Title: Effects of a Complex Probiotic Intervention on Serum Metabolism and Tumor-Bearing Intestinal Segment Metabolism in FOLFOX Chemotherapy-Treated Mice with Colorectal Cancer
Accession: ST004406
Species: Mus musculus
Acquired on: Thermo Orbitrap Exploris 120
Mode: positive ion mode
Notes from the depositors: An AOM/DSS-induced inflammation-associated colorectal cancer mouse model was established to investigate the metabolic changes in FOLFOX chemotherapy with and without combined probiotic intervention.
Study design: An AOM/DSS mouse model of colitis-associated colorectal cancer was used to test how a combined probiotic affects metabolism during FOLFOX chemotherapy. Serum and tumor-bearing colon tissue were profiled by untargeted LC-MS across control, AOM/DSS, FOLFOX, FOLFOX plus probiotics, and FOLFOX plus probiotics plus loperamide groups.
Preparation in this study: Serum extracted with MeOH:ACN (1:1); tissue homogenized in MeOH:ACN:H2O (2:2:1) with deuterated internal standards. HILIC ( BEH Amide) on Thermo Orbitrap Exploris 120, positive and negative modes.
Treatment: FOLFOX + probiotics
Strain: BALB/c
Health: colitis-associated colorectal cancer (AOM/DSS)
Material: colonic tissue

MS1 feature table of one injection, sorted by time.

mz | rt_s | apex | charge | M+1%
203.150 | 153 | 2.9e5 | - | -
183.076 | 153 | 2.4e5 | - | -
297.061 | 153 | 2.0e5 | - | -
263.075 | 153 | 1.9e5 | - | -
184.097 | 154 | 8.0e5 | - | -
299.091 | 154 | 6.3e5 | - | -
373.182 | 154 | 6.2e5 | - | -
264.082 | 154 | 4.5e5 | - | -
259.104 | 154 | 3.0e5 | - | -
280.056 | 154 | 2.6e5 | - | -
461.197 | 154 | 2.3e5 | - | -
247.176 | 154 | 1.2e6 | - | -
302.111 | 154 | 3.1e5 | - | -
338.148 | 154 | 2.9e5 | - | -
283.114 | 154 | 2.7e5 | - | -
230.138 | 154 | 2.4e5 | - | -
224.113 | 154 | 2.4e5 | - | -
216.054 | 155 | 1.4e6 | - | -
200.077 | 155 | 1.2e6 | - | -
280.129 | 155 | 9.7e5 | - | -
158.040 | 155 | 9.6e5 | - | -
130.086 | 155 | 3.9e5 | - | -
222.183 | 156 | 7.9e5 | - | -
162.076 | 158 | 3.0e5 | - | -
326.192 | 158 | 2.9e5 | - | -
394.115 | 158 | 1.4e6 | - | -
243.183 | 158 | 1.3e6 | - | -
378.137 | 158 | 7.3e5 | 1 | 29
411.050 | 158 | 6.7e5 | - | -
87.100 | 158 | 6.6e5 | - | -
214.092 | 158 | 6.1e5 | - | -
342.170 | 158 | 5.6e5 | - | -
427.023 | 158 | 4.8e5 | - | -
490.187 | 158 | 4.6e5 | 1 | 28
468.205 | 158 | 3.7e5 | - | -
240.109 | 158 | 3.5e5 | - | -
416.260 | 158 | 3.0e5 | - | -
296.218 | 158 | 2.9e5 | - | -
243.985 | 158 | 2.4e5 | - | -
258.093 | 158 | 2.2e5 | - | -
228.010 | 158 | 2.0e5 | - | -
496.421 | 158 | 1.9e5 | - | -
205.044 | 159 | 9.6e5 | - | -
255.119 | 159 | 8.6e5 | - | -
221.018 | 159 | 6.2e5 | - | -
307.122 | 159 | 3.9e5 | - | -
232.103 | 159 | 3.8e5 | - | -
147.117 | 159 | 3.1e5 | - | -
512.169 | 159 | 1.9e5 | - | -
148.114 | 160 | 1.1e6 | - | -
236.074 | 160 | 6.2e5 | - | -
347.997 | 160 | 2.0e5 | - | -
260.197 | 161 | 7.0e5 | - | -
206.077 | 161 | 2.8e5 | - | -
158.012 | 162 | 9.0e5 | - | -
104.136 | 162 | 4.9e5 | - | -
247.111 | 162 | 4.9e5 | - | -
179.005 | 162 | 2.7e5 | - | -
304.300 | 162 | 2.4e5 | - | -
144.032 | 162 | 2.2e5 | - | -
222.055 | 162 | 2.0e5 | - | -
158.067 | 162 | 6.0e5 | - | -
182.075 | 162 | 2.6e5 | - | -
89.035 | 163 | 1.6e6 | - | -
70.065 | 163 | 1.4e6 | - | -
191.081 | 163 | 5.6e5 | - | -
196.023 | 163 | 5.3e5 | - | -
151.057 | 163 | 4.4e5 | - | -
279.134 | 163 | 4.2e5 | - | -
199.101 | 163 | 3.5e5 | - | -
322.055 | 163 | 3.2e5 | - | -
141.005 | 163 | 3.0e5 | - | -
235.023 | 163 | 3.0e5 | - | -
176.139 | 163 | 3.0e5 | - | -
162.055 | 163 | 2.8e5 | - | -
138.041 | 163 | 2.3e5 | - | -
104.053 | 164 | 2.9e6 | - | -
175.119 | 164 | 2.6e6 | 1 | 7
232.049 | 164 | 2.3e6 | 1 | 17
112.087 | 164 | 2.1e6 | - | -
230.139 | 164 | 1.8e6 | - | -
254.031 | 164 | 1.2e6 | 1 | 13
337.056 | 164 | 1.2e6 | - | -
321.079 | 164 | 1.2e6 | 1 | 17
248.026 | 164 | 9.5e5 | - | -
470.130 | 164 | 8.3e5 | - | -
303.145 | 164 | 6.9e5 | 1 | 22
345.250 | 164 | 6.9e5 | - | -
229.032 | 164 | 6.0e5 | - | -
112.050 | 164 | 5.8e5 | - | -
194.022 | 164 | 5.8e5 | - | -
343.061 | 164 | 5.7e5 | - | -
359.037 | 164 | 5.5e5 | - | -
180.049 | 164 | 4.3e5 | - | -
102.055 | 164 | 3.9e5 | - | -
270.058 | 164 | 3.6e5 | - | -
412.071 | 164 | 3.2e5 | - | -
257.005 | 164 | 3.1e5 | - | -
272.983 | 164 | 2.8e5 | - | -
265.999 | 164 | 2.7e5 | - | -
166.055 | 164 | 2.7e5 | - | -
314.010 | 164 | 2.6e5 | - | -
444.014 | 164 | 2.4e5 | - | -
213.054 | 164 | 2.3e5 | - | -
111.016 | 164 | 2.3e5 | - | -
220.108 | 164 | 2.0e5 | - | -
161.071 | 164 | 1.5e6 | - | -
240.120 | 164 | 1.2e6 | - | -
184.003 | 164 | 7.3e5 | - | -
138.055 | 164 | 7.0e5 | - | -
159.065 | 164 | 6.0e5 | - | -
85.028 | 164 | 5.2e5 | - | -
256.095 | 164 | 4.4e5 | - | -
286.107 | 164 | 4.3e5 | - | -
263.074 | 164 | 3.3e5 | - | -
1089.176 | 164 | 2.7e5 | - | -
261.039 | 164 | 2.5e5 | - | -
285.982 | 164 | 2.2e5 | - | -
154.134 | 164 | 2.1e5 | - | -
209.996 | 164 | 2.0e5 | - | -
190.097 | 165 | 1.8e6 | 1 | 10
142.035 | 165 | 1.6e6 | 1 | 12
199.999 | 165 | 7.3e5 | - | -
175.108 | 165 | 5.5e5 | - | -
144.113 | 165 | 2.7e5 | - | -
163.050 | 165 | 2.4e5 | - | -
158.973 | 165 | 2.3e5 | - | -
307.044 | 165 | 2.3e5 | - | -
330.202 | 165 | 2.1e5 | - | -
245.150 | 165 | 2.0e5 | - | -
292.075 | 165 | 1.9e5 | - | -
124.024 | 166 | 2.0e6 | 1 | 11
189.123 | 166 | 1.5e6 | - | -
247.176 | 166 | 1.1e6 | 1 | 12
200.023 | 166 | 9.4e5 | - | -
98.975 | 166 | 4.8e5 | - | -
117.048 | 166 | 3.8e5 | - | -
104.992 | 166 | 3.2e5 | - | -
157.083 | 166 | 2.8e5 | - | -
88.087 | 166 | 2.5e5 | - | -
103.123 | 166 | 2.4e5 | - | -
297.991 | 166 | 1.9e5 | - | -
199.001 | 166 | 1.3e6 | 1 | 7
74.096 | 166 | 1.2e6 | - | -
145.108 | 166 | 1.1e6 | - | -
331.234 | 166 | 8.7e5 | - | -
89.107 | 166 | 7.7e5 | - | -
184.046 | 166 | 7.4e5 | - | -
117.102 | 166 | 3.9e5 | - | -
125.107 | 166 | 3.8e5 | - | -
130.103 | 166 | 3.6e5 | - | -
89.071 | 166 | 3.4e5 | - | -
128.082 | 166 | 3.0e5 | - | -
137.046 | 166 | 2.6e5 | - | -
241.050 | 166 | 2.3e5 | - | -
157.975 | 166 | 2.0e5 | - | -
146.165 | 167 | 2.6e6 | - | -
168.090 | 167 | 2.0e6 | - | -
230.044 | 167 | 1.1e6 | - | -
142.134 | 167 | 9.4e5 | - | -
130.050 | 167 | 6.7e5 | - | -
525.102 | 167 | 6.1e5 | - | -
136.062 | 167 | 4.3e5 | - | -
111.055 | 167 | 3.4e5 | - | -
84.044 | 167 | 3.2e5 | - | -
405.159 | 167 | 3.1e5 | - | -
115.086 | 167 | 2.2e5 | - | -
152.070 | 167 | 2.1e5 | - | -
574.558 | 168 | 7.3e5 | - | -
699.574 | 168 | 7.1e5 | 2 | 43
171.076 | 168 | 4.8e5 | - | -
134.117 | 168 | 4.7e5 | - | -
396.023 | 168 | 4.5e5 | - | -
237.098 | 168 | 2.9e5 | - | -
157.097 | 168 | 2.4e5 | - | -
389.251 | 168 | 2.1e5 | - | -
342.156 | 168 | 2.1e5 | - | -
703.575 | 168 | 2.8e6 | 1 | 50
228.109 | 168 | 2.0e6 | - | -
246.133 | 168 | 1.9e6 | - | -
395.024 | 168 | 1.5e6 | - | -
731.606 | 168 | 8.9e5 | - | -
205.118 | 168 | 7.3e5 | - | -
893.636 | 168 | 6.6e5 | 2 | 145
1009.637 | 168 | 6.2e5 | 1 | 96
813.683 | 168 | 6.1e5 | 1 | 49
700.574 | 168 | 5.5e5 | - | -
575.556 | 168 | 4.9e5 | 2 | 41
183.076 | 168 | 3.6e5 | - | -
762.080 | 168 | 3.5e5 | 1 | 76
1018.650 | 168 | 3.5e5 | - | -
824.588 | 168 | 3.4e5 | 2 | 62
395.526 | 168 | 3.4e5 | - | -
832.576 | 168 | 2.8e5 | - | -
156.076 | 168 | 2.5e5 | - | -
286.176 | 168 | 2.4e5 | - | -
895.083 | 168 | 2.3e5 | - | -
708.060 | 168 | 2.3e5 | - | -
184.073 | 168 | 1.9e5 | - | -
1018.151 | 169 | 2.9e6 | 1 | 43
893.136 | 169 | 2.1e6 | 1 | 45
697.101 | 169 | 2.0e6 | 1 | 52
768.121 | 169 | 2.0e6 | 1 | 52
127.021 | 169 | 1.6e6 | - | -
830.628 | 169 | 1.6e6 | 2 | 51
260.160 | 169 | 1.5e6 | 1 | 14
1143.166 | 169 | 1.5e6 | 1 | 63
108.011 | 169 | 1.4e6 | - | -
148.004 | 169 | 1.3e6 | - | -
822.115 | 169 | 1.2e6 | - | -
823.114 | 169 | 1.1e6 | 1 | 25
246.145 | 169 | 1.1e6 | - | -
884.623 | 169 | 1.0e6 | 2 | 62
955.643 | 169 | 1.0e6 | 1 | 95
1081.657 | 169 | 9.8e5 | - | -
697.602 | 169 | 7.8e5 | 2 | 135
393.078 | 169 | 7.0e5 | - | -
643.107 | 169 | 6.9e5 | - | -
127.019 | 169 | 6.7e5 | - | -
163.978 | 169 | 6.3e5 | - | -
947.130 | 169 | 6.3e5 | - | -
948.128 | 169 | 6.2e5 | - | -
630.073 | 169 | 6.1e5 | - | -
1080.658 | 169 | 6.0e5 | 2 | 76
956.144 | 169 | 5.4e5 | 2 | 178
822.616 | 169 | 5.4e5 | 1 | 71
457.532 | 169 | 4.8e5 | 1 | 41
768.622 | 169 | 4.8e5 | - | -
688.587 | 169 | 4.6e5 | 1 | 67
813.603 | 169 | 4.6e5 | - | -
505.058 | 169 | 4.4e5 | - | -
1082.157 | 169 | 3.7e5 | - | -
645.053 | 169 | 3.6e5 | 1 | 62
705.619 | 169 | 3.5e5 | - | -
770.068 | 169 | 3.3e5 | 1 | 64
83.455 | 169 | 3.3e5 | - | -
1010.138 | 169 | 3.1e5 | 2 | 190
1143.666 | 169 | 2.9e5 | - | -
145.044 | 169 | 2.2e5 | - | -
637.066 | 170 | 4.5e5 | 2 | 52
190.082 | 170 | 4.4e5 | - | -
888.094 | 170 | 3.2e5 | 1 | 46
332.517 | 170 | 3.2e5 | - | -
708.561 | 170 | 3.2e5 | - | -
512.051 | 170 | 3.2e5 | - | -
583.544 | 170 | 3.1e5 | - | -
638.064 | 170 | 3.1e5 | 2 | 43
148.060 | 170 | 3.0e5 | - | -
175.053 | 170 | 3.0e5 | - | -
201.087 | 170 | 2.7e5 | - | -
243.134 | 170 | 2.6e5 | - | -
1013.110 | 170 | 1.9e5 | - | -
168.044 | 170 | 1.9e6 | - | -
274.165 | 170 | 1.2e6 | - | -
388.034 | 170 | 1.1e6 | 2 | 31
270.010 | 170 | 8.2e5 | - | -
207.080 | 170 | 6.3e5 | - | -
582.546 | 170 | 5.0e5 | - | -
304.198 | 170 | 5.0e5 | - | -
520.039 | 170 | 4.7e5 | - | -
707.562 | 170 | 4.2e5 | - | -
160.097 | 170 | 3.3e5 | - | -
575.058 | 170 | 3.3e5 | - | -
400.016 | 170 | 3.2e5 | - | -
207.028 | 170 | 3.0e5 | - | -
1023.102 | 170 | 2.8e5 | 1 | 51
887.095 | 170 | 2.3e5 | - | -
148.108 | 170 | 2.2e5 | - | -
232.042 | 170 | 2.2e5 | - | -
474.251 | 170 | 1.9e5 | - | -
183.043 | 170 | 1.9e5 | - | -
387.036 | 171 | 2.5e6 | 2 | 36
127.123 | 171 | 2.3e6 | 1 | 9
294.090 | 171 | 1.7e6 | 1 | 15
398.203 | 171 | 1.5e6 | - | -
398.020 | 171 | 1.3e6 | - | -
189.018 | 171 | 1.2e6 | 1 | 10
84.081 | 171 | 1.1e6 | - | -
314.032 | 171 | 9.8e5 | - | -
648.059 | 171 | 8.9e5 | 1 | 36
131.094 | 171 | 5.2e5 | - | -
898.085 | 171 | 3.2e5 | 1 | 53
585.552 | 171 | 2.3e5 | - | -
593.535 | 171 | 2.1e5 | - | -
274.092 | 171 | 2.0e5 | - | -
361.244 | 171 | 1.9e5 | - | -
291.016 | 171 | 1.9e5 | - | -
523.049 | 172 | 1.7e6 | 1 | 9
773.077 | 172 | 1.6e6 | 1 | 26
413.997 | 172 | 1.6e6 | 1 | 11
618.145 | 172 | 1.3e6 | - | -
246.022 | 172 | 1.1e6 | - | -
743.159 | 172 | 9.6e5 | - | -
539.021 | 172 | 8.4e5 | 1 | 12
276.101 | 172 | 8.4e5 | - | -
325.162 | 172 | 7.5e5 | - | -
288.983 | 172 | 6.8e5 | - | -
273.006 | 172 | 4.6e5 | - | -
159.168 | 172 | 4.1e5 | - | -
868.174 | 172 | 4.0e5 | - | -
383.068 | 172 | 2.6e5 | - | -
710.566 | 172 | 2.6e5 | - | -
101.071 | 172 | 2.5e5 | - | -
656.044 | 172 | 2.5e5 | 1 | 61
719.549 | 172 | 2.3e5 | - | -
129.102 | 172 | 2.2e5 | - | -
146.076 | 172 | 2.0e5 | - | -
243.101 | 172 | 2.9e6 | - | -
398.033 | 172 | 1.7e6 | - | -
204.995 | 172 | 1.5e6 | - | -
330.010 | 172 | 1.1e6 | - | -
147.113 | 172 | 3.7e5 | - | -
148.097 | 172 | 3.3e5 | - | -
143.118 | 172 | 3.1e5 | - | -
620.141 | 172 | 2.5e5 | - | -
765.142 | 172 | 2.3e5 | - | -
153.088 | 172 | 2.3e5 | - | -
745.157 | 172 | 2.2e5 | - | -
400.031 | 172 | 2.0e5 | - | -
158.972 | 172 | 1.9e5 | - | -
265.070 | 173 | 9.2e5 | 1 | 19
200.077 | 173 | 4.5e5 | - | -
219.097 | 173 | 4.4e5 | - | -
241.103 | 173 | 3.4e5 | - | -
390.085 | 173 | 3.3e5 | - | -
222.059 | 173 | 2.3e5 | - | -
234.027 | 173 | 2.3e5 | - | -
371.265 | 173 | 2.2e5 | - | -
686.012 | 173 | 1.9e5 | - | -
233.113 | 174 | 3.8e5 | - | -
130.104 | 174 | 3.6e5 | - | -
313.162 | 174 | 3.5e5 | - | -
310.965 | 174 | 3.5e5 | - | -
420.017 | 174 | 3.4e5 | - | -
294.988 | 174 | 2.7e5 | - | -
420.001 | 174 | 2.4e5 | - | -
435.977 | 174 | 2.4e5 | - | -
188.176 | 174 | 1.9e6 | 1 | 10
242.150 | 174 | 1.1e6 | - | -
200.023 | 174 | 7.4e5 | - | -
278.117 | 174 | 5.4e5 | - | -
557.125 | 174 | 5.1e5 | - | -
223.031 | 174 | 3.7e5 | - | -
98.071 | 174 | 2.3e5 | - | -
125.025 | 174 | 2.1e5 | - | -
245.972 | 174 | 2.1e5 | - | -
435.989 | 174 | 2.0e5 | - | -
147.168 | 174 | 2.0e5 | - | -
165.054 | 175 | 2.8e6 | - | -
119.118 | 175 | 2.3e6 | 1 | 8
129.113 | 175 | 1.9e6 | 1 | 5
106.086 | 175 | 1.6e6 | - | -
83.060 | 175 | 1.5e6 | - | -
136.076 | 175 | 1.4e6 | - | -
169.986 | 175 | 1.0e6 | - | -
329.065 | 175 | 7.2e5 | - | -
147.044 | 175 | 7.1e5 | - | -
232.154 | 175 | 6.6e5 | - | -
345.043 | 175 | 6.2e5 | - | -
121.099 | 175 | 5.9e5 | - | -
184.045 | 175 | 5.8e5 | - | -
264.071 | 175 | 5.8e5 | - | -
310.140 | 175 | 4.7e5 | - | -
97.076 | 175 | 4.7e5 | - | -
307.096 | 175 | 4.3e5 | - | -
164.109 | 175 | 4.2e5 | - | -
85.076 | 175 | 4.2e5 | - | -
123.044 | 175 | 4.1e5 | - | -
101.107 | 175 | 3.8e5 | - | -
156.149 | 175 | 3.6e5 | - | -
454.080 | 175 | 2.9e5 | - | -
316.187 | 175 | 2.8e5 | - | -
162.113 | 175 | 2.7e5 | - | -
212.103 | 175 | 2.5e5 | - | -
332.956 | 175 | 2.0e5 | - | -
141.066 | 176 | 2.5e6 | - | -
188.128 | 176 | 9.9e5 | - | -
309.138 | 176 | 9.2e5 | - | -
433.248 | 176 | 5.9e5 | - | -
192.123 | 176 | 5.9e5 | - | -
185.960 | 176 | 4.9e5 | - | -
145.133 | 176 | 4.1e5 | - | -
104.992 | 176 | 2.2e5 | - | -
142.035 | 176 | 1.3e6 | - | -
161.128 | 176 | 1.1e6 | - | -
318.191 | 176 | 8.8e5 | - | -
171.149 | 176 | 6.2e5 | - | -
180.102 | 176 | 3.4e5 | - | -
170.063 | 176 | 2.1e5 | - | -
274.049 | 177 | 5.8e5 | - | -
331.209 | 177 | 4.4e5 | - | -
225.207 | 177 | 2.9e5 | - | -
214.039 | 178 | 2.6e6 | - | -
198.061 | 178 | 1.9e6 | - | -
85.028 | 178 | 1.7e6 | - | -
239.087 | 178 | 1.4e6 | - | -
100.113 | 178 | 9.0e5 | - | -
255.065 | 178 | 7.9e5 | - | -
158.012 | 178 | 6.9e5 | - | -
237.181 | 178 | 6.3e5 | - | -
